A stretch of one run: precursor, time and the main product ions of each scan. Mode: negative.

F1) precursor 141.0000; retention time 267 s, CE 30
| # | mz | RelativeIntensity |
| ----- | ----- | ----- |
| 1 | 86.6921 | 94 |
| 2 | 121.1694 | 100 |

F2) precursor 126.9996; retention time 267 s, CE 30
| # | mz | RelativeIntensity |
| ----- | ----- | ----- |
| 1 | 98.3069 | 100 |

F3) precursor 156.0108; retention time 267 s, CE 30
| # | mz | RelativeIntensity |
| ----- | ----- | ----- |
| 1 | 78.9715 | 3 |
| 2 | 79.9795 | 4 |
| 3 | 92.0489 | 47 |
| 4 | 156.0108 | 100 |

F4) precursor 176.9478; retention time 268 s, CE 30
| # | mz | RelativeIntensity |
| ----- | ----- | ----- |
| 1 | 94.9791 | 8 |
| 2 | 156.9415 | 100 |
| 3 | 158.9376 | 10 |
| 4 | 176.9481 | 18 |

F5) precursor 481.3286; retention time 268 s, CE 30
| # | mz | RelativeIntensity |
| ----- | ----- | ----- |
| 1 | 133.8439 | 53 |
| 2 | 219.1971 | 52 |
| 3 | 315.0157 | 50 |
| 4 | 334.6537 | 51 |
| 5 | 391.2331 | 100 |
| 6 | 450.2487 | 56 |

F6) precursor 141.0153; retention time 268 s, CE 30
| # | mz | RelativeIntensity |
| ----- | ----- | ----- |
| 1 | 87.3284 | 86 |
| 2 | 96.3643 | 72 |
| 3 | 115.3644 | 81 |
| 4 | 124.7567 | 100 |

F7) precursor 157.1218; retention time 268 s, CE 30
| # | mz | RelativeIntensity |
| ----- | ----- | ----- |
| 1 | 75.0070 | 6 |
| 2 | 76.9575 | 3 |
| 3 | 89.0230 | 3 |
| 4 | 93.0525 | 13 |
| 5 | 98.9376 | 13 |
| 6 | 113.9246 | 68 |
| 7 | 157.1217 | 100 |

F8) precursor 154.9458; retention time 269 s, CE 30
| # | mz | RelativeIntensity |
| ----- | ----- | ----- |
| 1 | 72.9913 | 4 |
| 2 | 81.9411 | 1 |
| 3 | 154.9458 | 100 |

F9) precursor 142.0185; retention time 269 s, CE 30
| # | mz | RelativeIntensity |
| ----- | ----- | ----- |
| 1 | 88.9221 | 74 |
| 2 | 99.8843 | 83 |
| 3 | 120.9671 | 100 |

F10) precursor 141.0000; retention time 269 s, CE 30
| # | mz | RelativeIntensity |
| ----- | ----- | ----- |
| 1 | 70.9479 | 86 |
| 2 | 71.9431 | 95 |
| 3 | 76.9969 | 76 |
| 4 | 78.0777 | 80 |
| 5 | 83.0571 | 93 |
| 6 | 94.9655 | 95 |
| 7 | 116.9672 | 79 |
| 8 | 121.1617 | 94 |
| 9 | 123.0236 | 92 |
| 10 | 124.0143 | 87 |
| 11 | 125.1158 | 100 |
| 12 | 131.1122 | 90 |

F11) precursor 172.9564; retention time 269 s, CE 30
| # | mz | RelativeIntensity |
| ----- | ----- | ----- |
| 1 | 154.9457 | 100 |
| 2 | 172.9563 | 20 |

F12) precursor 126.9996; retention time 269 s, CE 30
| # | mz | RelativeIntensity |
| ----- | ----- | ----- |
| 1 | 105.7757 | 100 |
| 2 | 123.8455 | 92 |

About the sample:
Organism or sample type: Homo sapiens
Instrument: Thermo Q Exactive Plus Orbitrap
Sample: method: CSH, negative mode; time: time point 4; material: jejunum lumen supernatant; factor: Time point 4
Data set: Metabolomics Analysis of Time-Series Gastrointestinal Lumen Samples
